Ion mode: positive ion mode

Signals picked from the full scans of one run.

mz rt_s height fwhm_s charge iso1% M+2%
716.374 189 4.8e3 3 2 55 -
229.142 189 1.3e4 5 - - -
217.107 189 8.0e3 3 - - -
177.951 189 5.7e3 8 - - -
239.088 190 2.6e4 3 1 11 -
572.832 190 6.7e3 2 2 81 -
236.999 190 5.5e3 24 - - -
184.003 190 1.2e4 130 - - -
204.105 190 1.0e4 2 - - -
477.308 191 1.0e4 3 2 59 -
521.805 191 5.2e3 2 2 56 -
255.945 192 1.3e4 70 - - -
430.243 193 1.9e4 2 - - -
619.343 193 1.0e4 2 1 31 -
231.907 194 5.9e3 6 - - -
689.902 194 1.5e4 2 2 76 -
670.892 194 6.7e3 3 2 73 -
431.709 194 9.5e3 2 2 58 -
791.424 194 5.7e3 3 2 55 -
791.670 194 5.0e3 2 - - -
427.886 196 3.3e4 2 3 65 -
633.341 196 3.3e4 2 2 55 -
563.810 196 8.6e3 2 2 73 -
652.313 196 7.5e3 2 1 29 -
440.535 196 6.7e3 2 3 70 -
660.295 196 6.2e3 1 2 71 -
422.560 196 5.2e3 2 - - -
641.321 196 2.6e4 2 2 67 -
259.203 196 2.1e4 2 1 14 -
203.064 196 1.1e4 4 - - -
718.026 196 1.0e4 2 3 132 -
553.783 197 7.5e3 3 2 38 -
553.531 197 6.7e3 3 2 71 -
177.954 197 5.8e3 28 - - -
299.109 198 3.2e4 2 1 11 -
741.711 198 7.0e3 2 3 126 -
471.942 198 6.0e3 2 3 89 -
279.096 198 8.5e3 8 - - -
557.307 198 6.5e3 2 3 93 -
272.933 199 7.5e3 6 - - -
819.347 199 6.6e3 3 - - -
909.947 199 6.5e3 2 - - -
910.274 199 5.0e3 4 - - -
819.153 199 1.2e4 3 - - -
666.853 199 8.4e3 2 - - -
909.830 199 8.1e3 4 - - -
910.055 199 7.6e3 3 - - -
682.710 199 6.0e3 3 - - -
819.455 199 5.1e3 2 - - -
285.131 199 2.3e4 2 - - -
651.286 199 1.3e4 3 - - -
712.081 199 1.3e4 4 - - -
819.047 199 1.1e4 5 - - -
744.865 199 8.4e3 3 - - -
712.227 199 8.2e3 3 - - -
830.848 199 7.6e3 4 - - -
185.114 200 3.3e4 2 1 9 -
849.765 200 9.1e3 3 - - -
247.086 200 8.6e3 2 - - -
743.390 200 8.2e3 3 3 104 -
664.613 200 7.5e3 3 - - -
944.065 200 6.5e3 5 - - -
713.950 200 6.3e3 4 - - -
944.179 200 6.3e3 4 - - -
996.610 200 5.1e3 2 - - -
996.716 200 4.9e3 2 - - -
996.503 200 4.9e3 5 - - -
848.467 200 4.8e3 2 - - -
939.852 200 3.1e4 5 - - -
939.740 200 2.5e4 3 - - -
705.562 200 1.8e4 5 - - -
849.863 200 8.7e3 4 - - -
600.305 200 7.0e3 3 - - -
850.063 200 5.6e3 3 - - -
848.263 200 5.5e3 5 - - -
689.351 200 5.4e3 2 - - -
705.730 200 5.3e3 5 - - -
650.981 200 3.3e4 4 - - -
849.962 200 8.8e3 5 - - -
651.442 200 5.6e3 3 - - -
664.747 201 7.1e3 3 - - -
236.999 201 5.9e3 3 - - -
239.966 201 7.1e3 75 - - -
846.371 201 2.6e4 5 - - -
240.150 201 2.0e4 3 1 16 -
940.295 201 1.9e4 4 - - -
738.137 201 5.6e3 2 - - -
536.280 201 3.6e4 2 2 57 -
939.965 201 3.3e4 5 - - -
940.073 201 3.2e4 5 - - -
940.183 201 2.7e4 5 - - -
846.574 201 1.1e4 4 - - -
738.390 201 6.7e3 3 - - -
944.399 201 5.9e3 5 - - -
703.575 201 5.7e3 18 - - -
850.165 201 5.3e3 3 - - -
832.800 201 5.0e3 2 - - -
940.517 202 7.7e3 6 - - -
833.004 202 5.0e3 2 - - -
639.028 202 1.1e4 2 1 29 -
639.690 202 5.6e3 2 - - -
594.549 202 5.0e3 2 - - -
942.395 202 1.7e4 2 2 77 -
940.405 202 1.1e4 5 - - -
641.246 202 8.4e3 2 3 82 -
628.602 202 5.3e3 2 3 78 -
940.629 202 5.2e3 5 - - -
887.784 202 5.1e3 2 - - -
998.630 203 9.8e3 3 - - -
279.092 203 9.2e3 3 - - -
694.914 203 5.4e3 1 - - -
998.880 203 7.7e3 3 - - -
830.354 204 1.6e4 4 - - -
755.060 204 1.3e4 2 - - -
922.507 204 1.2e4 3 - - -
922.395 204 8.2e3 3 3 101 -
755.238 204 7.7e3 2 - - -
692.304 204 5.0e3 3 - - -
991.188 204 1.4e4 2 - - -
830.461 204 1.3e4 4 - - -
655.347 204 1.3e4 3 1 45 -
991.382 204 1.2e4 3 - - -
991.061 204 1.1e4 3 - - -
940.412 204 5.1e3 2 - - -
584.686 205 6.0e3 2 - - -
881.392 205 6.0e3 2 - - -
388.193 205 1.5e4 2 2 51 -
654.144 205 5.4e3 2 - - -
654.343 205 4.8e3 2 - - -
203.064 206 1.4e4 3 - - -
805.390 206 2.4e4 2 - - -
805.588 206 2.1e4 3 - - -
805.187 206 2.1e4 2 1 17 -
805.788 206 1.5e4 3 - - -
804.985 206 9.9e3 2 1 82 -
812.978 206 6.0e3 2 - - -
279.096 206 8.3e3 5 - - -
677.649 206 5.1e3 2 - - -
637.870 207 1.4e4 2 1 34 -
533.340 207 5.2e3 2 2 55 -
237.002 207 4.9e3 5 - - -
272.936 207 7.2e3 8 - - -
239.966 207 6.6e3 6 - - -
775.574 208 2.3e4 3 - - -
775.714 208 1.2e4 5 - - -
835.385 208 7.2e3 2 - - -
775.859 208 6.0e3 3 - - -
555.355 208 5.6e3 2 2 56 -
724.008 209 1.5e4 2 - - -
904.497 209 1.3e4 4 - - -
835.232 209 1.3e4 2 - - -
678.631 209 1.3e4 3 - - -
304.248 209 8.4e3 2 - - -
229.142 209 7.0e3 3 - - -
216.068 209 5.7e3 2 - - -
262.073 210 2.7e4 4 1 12 -
284.057 210 2.7e4 2 - - -
306.039 210 6.0e3 3 - - -
170.081 210 6.0e3 3 - - -
331.209 210 9.4e3 4 - - -
577.365 210 6.3e3 1 - - -
316.055 211 1.5e4 1 - - -
188.920 211 1.2e4 1 - - -
231.910 211 1.0e4 7 - - -
101.950 211 8.3e3 56 - - -
273.955 211 6.2e3 12 - - -
599.379 212 6.2e3 2 2 55 -
623.122 212 6.1e3 2 - - -
171.150 213 4.1e4 2 1 9 -
544.031 213 6.5e3 2 - - -
543.775 213 6.1e3 2 2 83 -
724.695 213 5.1e3 2 - - -
678.777 213 6.8e3 2 - - -
621.394 213 6.0e3 2 - - -
678.981 213 5.7e3 2 - - -
678.572 214 7.9e3 2 - - -
816.402 214 6.2e3 2 - - -
847.963 214 6.0e3 2 2 72 -
848.213 214 5.5e3 2 2 54 -
816.999 214 5.4e3 2 - - -
779.408 214 1.1e4 3 - - -
648.769 214 8.6e3 2 2 54 -
816.603 214 7.9e3 2 - - -
816.800 214 6.7e3 2 - - -
689.880 214 5.4e3 4 - - -
779.731 214 1.3e4 2 - - -
780.400 214 6.3e3 2 - - -
279.092 214 8.3e3 2 - - -
643.408 215 5.1e3 2 - - -
725.553 215 6.1e3 24 1 54 -
237.002 215 5.3e3 5 - - -
720.640 215 5.3e3 2 3 76 -
706.870 216 3.2e4 2 2 80 -
725.846 216 1.1e4 2 - - -
717.865 216 7.3e3 2 2 77 -
734.328 216 5.5e3 2 - - -
476.908 216 4.1e4 2 3 72 -
714.854 216 3.1e4 2 2 65 -
613.345 216 2.2e4 2 2 69 -
489.557 216 7.9e3 2 3 76 -
771.908 216 6.7e3 3 2 104 -
471.917 216 6.5e3 2 - - -
665.418 216 5.1e3 2 2 60 -
825.442 216 9.6e3 2 1 45 -
584.569 216 7.6e3 2 - - -
236.168 216 5.3e3 2 - - -
118.065 217 1.0e4 35 - - -
236.999 217 5.5e3 14 - - -
149.060 217 1.5e4 2 - - -
295.049 217 5.2e3 2 - - -
646.324 218 1.8e4 2 2 117 -
646.576 218 2.6e4 3 2 45 -
371.266 218 9.4e3 22 - - -
861.428 218 6.6e3 2 3 153 -
656.064 218 4.8e3 2 - - -
736.402 218 1.4e4 2 2 59 -
736.148 218 1.0e4 2 2 132 -
199.188 219 4.9e3 26 - - -
703.574 219 1.4e4 23 1 42 -
493.651 219 5.1e3 2 3 72 -
156.041 220 1.0e4 131 - - -
782.567 220 5.1e3 8 - - -
218.151 220 4.9e3 17 - - -
884.676 221 1.2e4 2 - - -
884.884 221 1.0e4 3 - - -
885.077 221 6.5e3 2 - - -
508.327 221 5.3e3 2 3 73 -
737.401 221 1.3e4 2 3 74 -
884.480 221 9.3e3 3 1 27 -
737.233 221 9.0e3 2 3 121 -
885.089 221 7.0e3 2 - - -
711.398 221 6.5e3 2 2 84 -
197.173 222 1.1e4 211 - - -
523.005 222 7.1e3 2 3 69 -
524.652 222 4.9e3 1 3 76 -
208.943 223 5.1e3 103 - - -
537.674 223 6.2e3 2 - - -
758.575 223 8.3e3 3 - - -
857.462 223 6.6e3 2 3 137 -
272.936 224 7.5e3 6 - - -
82.014 224 5.6e3 129 - - -
552.351 224 6.9e3 2 3 80 -
337.229 225 9.0e3 2 - - -
279.092 225 8.8e3 12 - - -
567.028 225 7.9e3 2 3 83 -
237.002 225 5.9e3 5 - - -
568.682 225 5.5e3 2 3 79 -
837.458 226 4.8e3 2 - - -
581.702 226 7.1e3 2 3 102 -
914.694 226 7.7e3 2 - - -
762.579 226 6.9e3 3 - - -
853.460 226 5.0e3 2 - - -
914.094 227 2.1e4 2 - - -
914.296 227 1.9e4 3 - - -
761.743 227 1.7e4 2 3 119 -
913.890 227 1.5e4 2 1 24 -
761.585 227 1.4e4 8 3 154 -
914.494 227 1.3e4 2 - - -
81.521 227 1.1e4 100 - - -
768.071 227 5.3e3 2 3 89 -
124.087 227 5.3e3 59 - - -
596.378 227 6.8e3 2 3 97 -
913.692 227 6.8e3 2 - - -
768.229 227 5.5e3 3 - - -
385.147 228 3.0e4 2 1 15 -
611.056 228 6.7e3 2 3 97 -
612.706 228 4.8e3 2 3 86 -
272.933 228 7.3e3 9 - - -
625.729 229 6.5e3 2 3 105 -
627.717 229 5.4e3 2 - - -
236.999 229 5.1e3 3 - - -
204.175 229 4.9e3 2 - - -
844.050 229 6.5e3 2 - - -
177.954 229 5.7e3 15 - - -
784.585 229 5.4e3 5 - - -
872.223 230 1.4e4 3 - - -
871.979 230 1.3e4 2 2 87 -
844.448 230 5.6e3 2 - - -
640.408 230 5.6e3 2 - - -
871.718 230 6.7e3 3 - - -
676.796 230 6.5e3 2 2 66 -
759.572 230 5.1e3 4 - - -
347.085 230 5.0e3 2 - - -
787.602 231 4.8e3 6 1 77 -
784.582 232 8.1e3 8 - - -
393.225 232 9.5e3 3 - - -
648.844 232 6.0e3 2 - - -
353.231 232 5.9e3 2 - - -
239.969 232 5.5e3 3 - - -
817.829 233 5.6e3 3 - - -
836.598 233 5.5e3 2 - - -
272.936 233 6.4e3 3 - - -
862.701 233 5.0e3 3 - - -
724.532 233 5.2e3 2 - - -
782.564 234 1.5e4 16 - - -
279.092 234 8.2e3 9 - - -
399.769 235 9.1e3 24 2 51 -
780.557 235 7.0e3 8 - - -
839.270 235 5.1e3 3 - - -
834.295 236 8.2e3 5 - - -
834.594 236 6.4e3 3 - - -
573.118 236 6.1e3 2 - - -
908.739 236 1.1e4 2 2 67 -
783.568 236 7.8e3 6 - - -
787.596 236 6.7e3 3 - - -
760.583 236 3.4e4 21 - - -
785.589 236 1.2e4 3 - - -
772.504 236 8.2e3 2 - - -
584.121 236 5.8e3 2 - - -
908.500 236 5.3e3 2 - - -
847.578 236 6.2e3 3 - - -
903.895 236 5.8e3 2 - - -
727.399 236 5.0e3 3 - - -
596.371 237 6.1e3 1 - - -
758.568 237 1.3e4 19 - - -
606.131 237 6.7e3 2 - - -
607.371 237 6.1e3 1 - - -
761.590 238 1.3e4 16 - - -
842.436 238 7.6e3 2 - - -
617.142 238 6.5e3 1 - - -
889.352 238 5.9e3 2 - - -
797.112 238 2.9e4 3 - - -
890.887 238 2.3e4 2 - - -
891.064 238 1.1e4 3 - - -
783.572 238 7.9e3 6 - - -
787.599 238 5.8e3 3 - - -
627.895 238 5.6e3 1 - - -
721.344 239 2.7e4 3 - - -
797.219 239 2.2e4 3 - - -
703.584 239 6.4e3 4 - - -
890.772 239 2.1e4 3 - - -
639.155 239 6.4e3 1 - - -
638.905 239 5.3e3 1 - - -
946.506 239 1.1e4 3 - - -
651.399 239 6.2e3 2 - - -
272.936 239 5.9e3 4 - - -
723.192 240 9.9e3 3 - - -
650.162 240 6.5e3 2 - - -
651.150 240 5.1e3 1 - - -
649.913 240 4.8e3 1 - - -
662.660 240 5.0e3 1 - - -
673.410 240 1.0e4 2 - - -
672.176 240 8.1e3 2 - - -
533.533 240 6.5e3 1 - - -
198.941 241 1.8e4 1 - - -
231.911 241 9.4e3 5 - - -
101.949 241 8.9e3 4 - - -
786.597 241 1.6e4 21 - - -
721.538 241 9.3e3 3 - - -
550.943 241 7.6e3 2 - - -
551.344 241 7.4e3 2 - - -
549.953 241 6.2e3 2 - - -
552.136 241 6.0e3 2 - - -
550.354 241 5.3e3 2 - - -
774.920 241 5.2e3 3 - - -
836.184 242 1.8e4 2 - - -
559.949 242 1.5e4 2 - - -
756.550 242 1.4e4 4 - - -
558.960 242 1.3e4 2 - - -
559.746 242 1.2e4 2 - - -
694.187 242 1.2e4 2 - - -
560.148 242 1.1e4 2 - - -
560.943 242 9.1e3 2 - - -
561.143 242 6.6e3 2 - - -
239.966 242 6.0e3 10 - - -
684.669 242 5.4e3 2 - - -
568.753 242 2.0e4 2 - - -
567.762 242 1.8e4 2 - - -
705.196 242 1.6e4 2 - - -
934.253 242 1.6e4 3 - - -
706.435 242 1.4e4 2 - - -
797.160 242 1.4e4 2 - - -
568.953 242 1.4e4 2 - - -
882.302 242 1.2e4 3 - - -
794.424 242 1.2e4 3 - - -
567.963 242 1.0e4 2 - - -
567.562 242 9.5e3 2 - - -
569.547 242 9.4e3 2 - - -
568.165 242 5.4e3 2 - - -
568.553 242 1.5e4 2 - - -
794.371 242 1.4e4 4 - - -
569.745 242 1.3e4 2 - - -
706.186 242 9.8e3 2 2 104 -
577.958 242 9.8e3 2 - - -
704.946 242 8.7e3 2 - - -
707.679 242 7.3e3 2 - - -
808.584 242 7.0e3 9 - - -
573.161 242 6.9e3 2 - - -
949.259 242 6.7e3 2 - - -
705.697 242 5.3e3 2 - - -
577.555 243 2.8e4 2 - - -
577.761 243 2.3e4 2 - - -
576.570 243 2.2e4 2 - - -
577.359 243 2.2e4 2 - - -
576.767 243 1.9e4 2 - - -
587.351 243 1.7e4 2 - - -
716.202 243 1.6e4 2 2 45 -
576.366 243 1.5e4 2 - - -
578.353 243 1.4e4 2 - - -
716.448 243 1.4e4 2 - - -
